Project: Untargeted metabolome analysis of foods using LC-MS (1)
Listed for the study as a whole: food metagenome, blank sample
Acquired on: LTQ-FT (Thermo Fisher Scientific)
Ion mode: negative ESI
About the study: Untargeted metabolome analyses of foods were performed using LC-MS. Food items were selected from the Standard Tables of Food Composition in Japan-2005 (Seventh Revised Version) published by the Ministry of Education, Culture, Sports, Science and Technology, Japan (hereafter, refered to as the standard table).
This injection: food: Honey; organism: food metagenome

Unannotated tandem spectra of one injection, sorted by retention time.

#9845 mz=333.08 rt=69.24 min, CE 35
peak_mz:
205.14 226.80 236.80 249.14 270.95 287.05 290.16 297.29 314.35 315.31
rel_int:
86 87 86 235 147 1000 125 165 278 851

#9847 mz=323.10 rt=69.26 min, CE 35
peak_mz:
101.04 112.97 142.95 160.89 178.94 203.07 221.02 233.02 279.21 305.11
rel_int:
245 331 198 1000 158 141 204 792 102 425

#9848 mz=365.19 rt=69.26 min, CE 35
peak_mz:
259.25 277.35 302.75 303.36 305.17 321.34 347.21
rel_int:
364 255 42 177 36 192 1000

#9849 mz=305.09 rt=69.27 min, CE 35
peak_mz:
100.85 142.95 161.22 166.78 179.23 259.37 260.05 260.93 286.16 287.15
rel_int:
96 535 135 90 145 96 232 103 1000 414

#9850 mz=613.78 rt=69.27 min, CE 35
peak_mz:
301.16 317.32 403.45 510.86 525.09 555.14 565.45 569.45 570.41 596.40
rel_int:
429 573 565 363 669 375 393 922 1000 742

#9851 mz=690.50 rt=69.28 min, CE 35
peak_mz:
407.11 556.24 582.13 605.05 611.62 643.15 644.33 667.94 673.02 682.01
rel_int:
672 542 382 336 648 345 1000 326 386 718

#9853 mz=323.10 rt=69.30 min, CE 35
peak_mz:
100.93 113.00 143.01 161.00 178.82 203.02 221.09 233.03 277.17 305.18
rel_int:
170 363 306 1000 187 108 170 832 104 480

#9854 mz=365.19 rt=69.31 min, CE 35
peak_mz:
259.24 277.33 303.32 321.27 323.17 347.23
rel_int:
500 234 221 174 38 1000

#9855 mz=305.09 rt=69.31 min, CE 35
peak_mz:
100.87 124.89 143.00 161.09 179.10 197.08 215.05 269.23 286.28 287.27
rel_int:
76 117 370 125 113 77 250 102 1000 583

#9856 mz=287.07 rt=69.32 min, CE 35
peak_mz:
124.93 142.90 160.91 178.97 196.98 241.34 243.20 266.23 268.39 269.17
rel_int:
613 269 275 296 166 234 381 167 506 1000

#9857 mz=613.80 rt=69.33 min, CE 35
peak_mz:
255.31 283.21 287.37 481.23 494.00 567.33 569.21 583.71 595.28 602.78
rel_int:
923 474 553 442 827 766 1000 480 906 464

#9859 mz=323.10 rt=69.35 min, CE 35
peak_mz:
100.87 112.94 143.04 160.92 179.07 203.13 221.00 233.12 235.22 305.19
rel_int:
184 409 280 1000 159 130 153 673 66 382

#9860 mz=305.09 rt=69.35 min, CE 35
peak_mz:
112.90 125.01 143.01 161.06 179.01 197.18 261.19 275.08 286.29 287.29
rel_int:
105 131 280 245 117 114 102 133 1000 673

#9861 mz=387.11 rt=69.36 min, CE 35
peak_mz:
315.20 323.27 324.42 325.39 341.10 342.35 343.35 359.27 368.51 369.20
rel_int:
63 73 118 53 1000 73 193 77 66 212

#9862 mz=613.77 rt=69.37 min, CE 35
peak_mz:
368.28 386.25 435.68 469.54 477.40 478.43 553.85 565.13 566.89 594.86
rel_int:
494 444 359 805 367 340 337 448 1000 723

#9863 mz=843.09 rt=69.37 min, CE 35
peak_mz:
447.53 543.32 568.53 578.27 651.22 692.35 726.71 748.16 754.56 797.68
rel_int:
741 583 399 619 916 830 924 885 1000 663

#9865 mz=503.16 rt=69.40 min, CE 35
peak_mz:
161.00 179.10 221.07 280.99 323.24 341.08 435.39 442.98 459.32 485.26
rel_int:
182 435 256 205 1000 194 165 190 267 479

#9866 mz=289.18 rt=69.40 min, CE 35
peak_mz:
271.22
rel_int:
1000

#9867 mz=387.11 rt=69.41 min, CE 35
peak_mz:
178.85 297.10 323.43 324.32 327.08 341.16 342.22 343.28 368.63 369.31
rel_int:
114 59 75 430 47 1000 240 375 161 269

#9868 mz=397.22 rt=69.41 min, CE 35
peak_mz:
309.25 323.10 325.27 335.37 350.91 353.36 379.19
rel_int:
205 314 76 1000 193 548 68

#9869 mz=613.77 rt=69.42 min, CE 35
peak_mz:
425.34 481.28 523.60 536.94 553.45 565.23 567.18 567.90 577.93 584.17
rel_int:
518 628 807 575 491 1000 613 657 811 795

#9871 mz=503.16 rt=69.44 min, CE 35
peak_mz:
161.10 179.00 220.97 262.62 323.24 415.28 457.27 465.34 473.86 485.25
rel_int:
379 690 385 225 1000 279 299 223 443 879

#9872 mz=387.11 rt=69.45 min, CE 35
peak_mz:
314.83 322.79 324.24 325.23 340.53 341.19 342.33 343.26 355.30 369.17
rel_int:
69 55 547 146 52 1000 225 256 56 367

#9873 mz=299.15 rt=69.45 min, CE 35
peak_mz:
211.22 227.20 237.12 253.17 255.27 281.25
rel_int:
82 44 1000 35 344 63

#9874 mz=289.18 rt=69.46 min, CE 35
peak_mz:
271.19
rel_int:
1000

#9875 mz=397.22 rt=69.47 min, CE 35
peak_mz:
309.43 323.12 325.23 335.32 351.01 353.22 379.01
rel_int:
150 162 103 1000 123 572 64

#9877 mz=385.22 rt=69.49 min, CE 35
peak_mz:
297.32 313.35 323.27 341.25 367.29
rel_int:
104 81 1000 473 82

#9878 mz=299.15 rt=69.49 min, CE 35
peak_mz:
211.19 227.17 237.14 255.14 281.29
rel_int:
73 67 1000 319 78

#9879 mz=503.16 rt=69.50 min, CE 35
peak_mz:
155.31 161.02 178.99 221.26 323.17 341.17 431.36 459.15 467.33 485.41
rel_int:
110 239 184 109 672 175 142 264 182 1000

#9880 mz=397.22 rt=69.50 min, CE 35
peak_mz:
309.38 323.18 325.20 335.34 351.06 353.26 379.17
rel_int:
134 105 56 1000 113 540 40

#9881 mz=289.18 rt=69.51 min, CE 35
peak_mz:
271.21
rel_int:
1000

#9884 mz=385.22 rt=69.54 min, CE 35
peak_mz:
297.31 313.24 323.29 341.30 367.27
rel_int:
104 61 1000 493 38

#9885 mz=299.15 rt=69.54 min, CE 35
peak_mz:
211.13 227.23 237.11 255.22 281.17
rel_int:
76 44 1000 311 39

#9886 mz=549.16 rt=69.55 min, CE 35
peak_mz:
447.02 477.94 503.21 505.21 531.14
rel_int:
34 73 1000 65 99

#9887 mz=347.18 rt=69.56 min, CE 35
peak_mz:
257.31 301.21 303.21 311.18 329.16
rel_int:
42 50 1000 30 290

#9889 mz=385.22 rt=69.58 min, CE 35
peak_mz:
297.26 313.34 323.26 341.33 367.29
rel_int:
115 62 1000 393 30

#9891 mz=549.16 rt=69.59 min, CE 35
peak_mz:
433.38 503.31 505.06
rel_int:
32 1000 109

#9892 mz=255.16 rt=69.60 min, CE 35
peak_mz:
211.21 237.14
rel_int:
1000 47

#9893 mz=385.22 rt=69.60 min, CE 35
peak_mz:
297.37 298.36 313.42 314.34 323.31 324.37 341.29 342.25 368.02
rel_int:
57 98 69 85 943 1000 407 511 46

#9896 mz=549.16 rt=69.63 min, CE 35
peak_mz:
373.40 401.48 461.16 462.96 469.53 486.98 489.06 503.26 505.46 531.41
rel_int:
68 48 51 56 45 42 60 1000 50 79

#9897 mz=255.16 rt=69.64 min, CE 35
peak_mz:
211.21 237.12
rel_int:
1000 50

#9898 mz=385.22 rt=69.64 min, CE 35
peak_mz:
297.35 298.37 313.46 314.36 323.27 324.38 341.26 342.25 368.34
rel_int:
104 122 98 75 943 1000 359 475 31

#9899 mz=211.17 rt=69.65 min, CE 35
peak_mz:
97.01 151.10 167.13 169.06 181.20 183.08 193.22 195.30
rel_int:
37 51 215 30 57 170 1000 70

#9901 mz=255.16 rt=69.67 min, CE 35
peak_mz:
211.16 237.10
rel_int:
1000 37

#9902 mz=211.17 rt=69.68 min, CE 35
peak_mz:
83.08 93.00 111.15 153.16 165.07 167.00 183.19 193.18 195.20 211.16
rel_int:
47 100 110 48 61 396 154 1000 46 51

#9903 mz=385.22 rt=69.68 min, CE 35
peak_mz:
297.37 298.40 313.28 314.26 323.27 324.28 341.21 342.22 368.36
rel_int:
146 93 42 99 818 1000 405 439 56

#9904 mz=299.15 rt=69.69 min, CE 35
peak_mz:
211.12 212.09 227.14 228.19 237.10 238.17 255.20 256.16 281.24
rel_int:
70 42 59 38 1000 942 328 328 61

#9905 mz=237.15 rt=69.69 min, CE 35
peak_mz:
123.88 165.19 193.18 209.01 219.06
rel_int:
278 38 1000 37 60

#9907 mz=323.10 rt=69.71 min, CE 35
peak_mz:
101.00 112.93 143.04 160.98 203.02 221.09 233.02 235.12 279.24 305.16
rel_int:
219 373 290 1000 140 126 905 131 730 525

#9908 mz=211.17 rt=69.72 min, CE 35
peak_mz:
139.20 148.99 152.93 155.12 167.16 168.35 180.99 183.23 193.16 195.19
rel_int:
48 45 46 54 286 34 37 150 1000 49

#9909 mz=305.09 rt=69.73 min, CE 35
peak_mz:
112.96 124.98 142.99 160.95 179.08 197.16 214.98 277.13 286.17 287.29
rel_int:
163 175 385 355 121 100 130 96 1000 892

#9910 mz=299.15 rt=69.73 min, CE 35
peak_mz:
211.30 212.26 227.24 228.20 237.14 238.21 255.10 256.22 281.26
rel_int:
55 58 58 51 533 1000 162 316 69

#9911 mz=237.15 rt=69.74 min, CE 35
peak_mz:
123.97 165.12 193.20 219.00
rel_int:
285 50 1000 54

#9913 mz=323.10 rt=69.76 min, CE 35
peak_mz:
100.96 112.83 142.92 160.91 179.04 202.97 221.07 233.09 279.25 305.17
rel_int:
255 311 265 1000 135 134 156 858 465 419

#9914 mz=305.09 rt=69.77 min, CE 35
peak_mz:
125.01 127.01 143.01 161.02 174.93 178.91 196.99 215.00 286.24 287.15
rel_int:
129 144 375 187 105 119 104 284 1000 449

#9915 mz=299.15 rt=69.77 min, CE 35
peak_mz:
212.21 227.05 228.19 237.14 238.21 255.21 256.28 257.06 281.17 282.18
rel_int:
63 34 47 519 1000 239 345 30 100 42

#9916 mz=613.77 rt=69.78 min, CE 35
peak_mz:
269.21 271.29 290.16 420.20 440.10 450.96 516.99 567.01 569.45 570.20
rel_int:
283 271 327 295 285 253 486 1000 758 297

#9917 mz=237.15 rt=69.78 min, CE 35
peak_mz:
123.92 165.08 193.09 219.05
rel_int:
237 42 1000 58

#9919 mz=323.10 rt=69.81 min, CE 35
peak_mz:
100.93 112.95 142.97 161.01 203.12 221.04 233.06 235.19 279.34 305.21
rel_int:
175 310 227 1000 125 172 589 100 368 377

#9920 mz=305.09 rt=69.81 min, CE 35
peak_mz:
113.00 127.01 142.99 160.99 179.03 197.06 215.08 260.95 286.12 287.19
rel_int:
101 102 317 228 100 76 96 114 1000 718

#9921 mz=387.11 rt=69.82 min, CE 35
peak_mz:
298.30 314.53 323.16 324.25 325.33 341.09 342.16 343.29 351.30 369.13
rel_int:
95 75 83 902 173 1000 329 106 95 403

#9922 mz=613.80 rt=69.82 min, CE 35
peak_mz:
375.03 452.57 469.37 499.44 531.95 540.62 542.32 567.45 591.57 596.24
rel_int:
312 517 1000 628 392 510 341 968 473 854

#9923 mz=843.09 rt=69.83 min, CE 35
peak_mz:
468.15 680.08 745.30 763.05 774.56 784.83 798.41 799.26 810.10 811.20
rel_int:
372 859 304 499 394 1000 696 429 429 269

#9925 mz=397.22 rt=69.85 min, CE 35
peak_mz:
291.34 309.30 323.13 325.29 335.34 337.08 351.19 353.25
rel_int:
74 166 155 98 1000 35 145 557

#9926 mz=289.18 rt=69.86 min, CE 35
peak_mz:
271.20
rel_int:
1000

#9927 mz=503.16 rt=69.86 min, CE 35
peak_mz:
160.99 178.97 323.07 341.19 441.38 457.12 459.54 467.34 484.90 485.59
rel_int:
349 352 1000 216 269 319 534 344 291 483

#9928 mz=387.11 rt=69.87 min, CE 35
peak_mz:
298.28 314.44 322.82 324.24 325.30 341.13 342.27 343.11 369.25 371.65
rel_int:
44 57 88 570 156 1000 299 96 275 37

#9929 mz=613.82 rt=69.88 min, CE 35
peak_mz:
339.21 443.80 494.17 517.05 525.35 551.23 567.39 569.26 575.15 595.24
rel_int:
219 269 331 230 225 584 1000 442 334 543

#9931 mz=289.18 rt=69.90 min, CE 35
peak_mz:
271.21
rel_int:
1000

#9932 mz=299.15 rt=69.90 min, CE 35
peak_mz:
211.23 227.26 237.15 253.11 255.21 271.16 281.02
rel_int:
54 46 1000 40 345 32 97

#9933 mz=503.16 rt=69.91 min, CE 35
peak_mz:
161.10 179.03 280.89 323.19 341.15 383.09 413.32 457.07 459.34 485.40
rel_int:
271 311 301 1000 540 200 272 636 496 771

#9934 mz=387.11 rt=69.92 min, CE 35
peak_mz:
274.60 298.45 303.32 314.35 324.27 325.34 341.11 342.31 343.04 369.22
rel_int:
48 77 59 69 666 159 1000 417 271 296

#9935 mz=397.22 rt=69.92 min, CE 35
peak_mz:
309.39 323.19 325.39 335.27 351.06 353.25 379.12
rel_int:
109 164 65 1000 137 435 50

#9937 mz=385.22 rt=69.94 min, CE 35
peak_mz:
297.40 313.33 323.29 341.32 367.26
rel_int:
131 88 1000 539 94

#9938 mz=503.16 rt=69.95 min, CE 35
peak_mz:
178.91 221.08 262.88 323.03 341.05 409.23 413.50 457.06 459.42 485.10
rel_int:
335 605 269 1000 874 305 571 519 191 758

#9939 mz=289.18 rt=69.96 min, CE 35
peak_mz:
271.23
rel_int:
1000

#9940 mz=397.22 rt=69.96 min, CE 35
peak_mz:
291.31 309.36 323.22 325.22 335.34 350.91 353.31
rel_int:
77 128 170 53 1000 162 508

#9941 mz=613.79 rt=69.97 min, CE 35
peak_mz:
309.49 393.07 397.03 511.58 521.63 567.39 568.28 569.28 570.66 595.30
rel_int:
576 524 808 525 660 975 597 595 918 1000

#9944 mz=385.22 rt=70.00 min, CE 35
peak_mz:
297.36 313.46 323.27 339.16 341.33 367.36
rel_int:
113 90 1000 41 521 61

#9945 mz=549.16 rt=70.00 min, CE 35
peak_mz:
341.11 469.58 497.17 503.19 531.22
rel_int:
48 40 68 1000 44

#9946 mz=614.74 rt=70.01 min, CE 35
peak_mz:
358.50 403.22 411.03 418.97 533.00 567.36 571.61 578.78 582.86 597.46
rel_int:
524 627 1000 417 522 920 586 317 829 521

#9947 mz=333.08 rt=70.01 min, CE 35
peak_mz:
160.90 243.12 255.35 271.35 287.11 289.34 305.06 314.61 315.28 318.30
rel_int:
57 56 66 237 1000 207 55 357 329 106

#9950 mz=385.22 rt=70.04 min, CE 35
peak_mz:
297.38 313.38 323.26 341.28 367.24
rel_int:
92 49 1000 518 65

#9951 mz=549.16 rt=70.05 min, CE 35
peak_mz:
368.18 394.86 467.20 503.30 505.25 521.37 531.06
rel_int:
32 44 42 1000 76 58 38

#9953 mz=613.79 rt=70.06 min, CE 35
peak_mz:
271.06 351.19 414.01 481.13 523.40 529.53 560.80 566.95 569.02 595.44
rel_int:
319 309 316 417 497 314 614 1000 554 476

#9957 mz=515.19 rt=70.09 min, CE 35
peak_mz:
411.51 453.49 455.46 469.31 471.40 472.50 479.30 497.40
rel_int:
35 71 31 1000 480 35 55 245

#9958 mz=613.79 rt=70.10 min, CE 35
peak_mz:
257.23 460.97 485.14 494.45 501.30 511.04 524.17 567.31 567.99 595.60
rel_int:
438 608 418 475 623 363 580 1000 468 796

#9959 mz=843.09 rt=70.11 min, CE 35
peak_mz:
344.07 378.49 500.45 771.44 794.98 797.44 798.19 811.63 828.20 842.78
rel_int:
348 542 1000 479 681 496 667 463 440 876

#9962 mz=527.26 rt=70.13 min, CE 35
peak_mz:
219.31 377.25 395.35 403.48 421.47 439.36 465.29 482.62 483.30 509.32
rel_int:
52 47 62 175 1000 468 467 145 927 192

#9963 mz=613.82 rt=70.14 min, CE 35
peak_mz:
269.01 273.16 325.20 432.90 549.12 566.01 567.33 568.19 569.43 575.66
rel_int:
616 814 684 878 523 670 542 649 1000 517

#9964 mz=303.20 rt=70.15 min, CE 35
peak_mz:
285.31
rel_int:
1000

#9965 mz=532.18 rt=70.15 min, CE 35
peak_mz:
243.02 350.43 429.57 432.40 440.27 458.63 477.84 487.92 514.09 515.26
rel_int:
184 155 172 153 320 191 131 482 1000 404

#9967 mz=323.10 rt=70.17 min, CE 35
peak_mz:
100.94 112.98 142.96 160.98 179.02 202.98 221.03 233.09 279.34 305.19
rel_int:
222 380 312 1000 210 162 176 745 358 538

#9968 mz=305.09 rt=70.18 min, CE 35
peak_mz:
100.94 113.13 126.86 143.01 161.02 215.05 245.12 261.20 286.24 287.19
rel_int:
65 115 61 230 212 109 70 70 1000 618

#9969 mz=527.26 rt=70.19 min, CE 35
peak_mz:
219.06 241.22 325.20 395.51 403.44 421.41 439.30 465.31 483.31 509.31
rel_int:
89 82 88 86 304 770 480 442 1000 133

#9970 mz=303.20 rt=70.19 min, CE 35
peak_mz:
285.30
rel_int:
1000

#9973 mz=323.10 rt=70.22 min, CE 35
peak_mz:
100.96 112.90 143.00 160.89 179.06 203.12 221.08 233.03 279.21 305.22
rel_int:
239 299 229 1000 136 179 149 714 148 402

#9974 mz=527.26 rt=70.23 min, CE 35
peak_mz:
178.86 241.22 395.42 403.44 421.42 439.35 447.44 465.42 483.35 509.27
rel_int:
60 47 152 222 1000 641 47 445 906 200

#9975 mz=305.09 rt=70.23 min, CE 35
peak_mz:
112.96 124.97 143.06 161.06 179.03 215.05 245.16 261.27 286.25 287.29
rel_int:
127 171 309 121 155 188 82 102 1000 526

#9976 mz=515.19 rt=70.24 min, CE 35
peak_mz:
450.53 453.54 454.50 455.21 456.31 470.20 471.45 472.40 497.39 498.29
rel_int:
70 137 178 51 84 1000 870 192 560 302

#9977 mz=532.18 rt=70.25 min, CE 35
peak_mz:
285.09 347.37 352.43 424.37 473.53 486.23 487.23 496.54 513.38 514.11
rel_int:
549 259 213 401 211 398 288 1000 194 641

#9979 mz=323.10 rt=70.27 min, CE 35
peak_mz:
100.98 112.99 143.00 160.96 178.96 202.98 221.09 233.01 279.25 305.04
rel_int:
237 274 234 1000 125 134 153 868 148 394

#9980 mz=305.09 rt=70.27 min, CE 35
peak_mz:
142.95 160.92 174.88 178.97 214.88 245.11 261.00 276.97 286.21 287.19
rel_int:
201 123 56 98 70 83 66 56 1000 407

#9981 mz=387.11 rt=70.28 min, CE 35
peak_mz:
178.70 314.41 322.96 324.26 341.10 342.32 343.38 368.23 369.23 371.34
rel_int:
48 41 43 247 1000 91 108 69 304 38

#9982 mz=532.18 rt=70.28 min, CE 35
peak_mz:
166.89 265.12 442.15 477.08 485.63 495.80 504.46 509.34 513.80 514.43
rel_int:
524 596 566 1000 707 888 983 807 606 502

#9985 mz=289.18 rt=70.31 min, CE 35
peak_mz:
271.19
rel_int:
1000

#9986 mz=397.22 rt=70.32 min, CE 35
peak_mz:
291.26 309.40 323.22 325.28 335.35 351.17 353.35
rel_int:
42 120 120 86 1000 63 457

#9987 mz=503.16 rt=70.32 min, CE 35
peak_mz:
161.09 178.95 221.10 323.23 341.52 387.37 453.45 457.27 459.35 485.41
rel_int:
114 89 79 191 80 81 81 126 87 1000

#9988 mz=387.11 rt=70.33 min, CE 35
peak_mz:
322.97 324.37 325.30 341.20 342.40 343.17 351.30 368.46 369.22 371.24
rel_int:
78 217 113 1000 148 199 121 128 316 43

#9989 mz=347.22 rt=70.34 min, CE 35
peak_mz:
269.20 285.35 303.13 311.13 313.15 329.24
rel_int:
112 177 66 146 66 1000

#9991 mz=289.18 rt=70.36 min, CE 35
peak_mz:
271.18
rel_int:
1000

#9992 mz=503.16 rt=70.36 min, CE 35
peak_mz:
179.14 221.06 323.08 341.03 387.34 421.52 443.51 457.14 459.27 485.39
rel_int:
78 75 204 93 53 56 164 136 60 1000

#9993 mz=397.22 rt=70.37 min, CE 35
peak_mz:
291.25 309.39 323.26 325.38 335.36 351.14 353.37
rel_int:
44 108 148 89 1000 119 456

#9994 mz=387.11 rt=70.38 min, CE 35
peak_mz:
178.74 315.23 322.99 325.39 327.32 341.19 342.34 343.38 368.41 369.35
rel_int:
66 54 52 90 101 1000 61 51 115 346

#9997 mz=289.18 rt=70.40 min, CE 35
peak_mz:
271.20
rel_int:
1000

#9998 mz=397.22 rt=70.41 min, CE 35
peak_mz:
309.37 323.18 325.31 335.28 351.01 353.26
rel_int:
87 120 60 1000 87 482

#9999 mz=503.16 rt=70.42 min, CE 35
peak_mz:
178.96 307.37 323.21 341.34 443.37 453.29 455.28 457.27 483.66 485.47
rel_int:
66 80 150 99 109 44 66 93 61 1000

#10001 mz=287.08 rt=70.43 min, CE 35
peak_mz:
124.95 143.05 160.91 178.97 225.25 241.29 243.21 251.20 268.19 269.19
rel_int:
493 298 177 238 197 283 353 422 254 1000
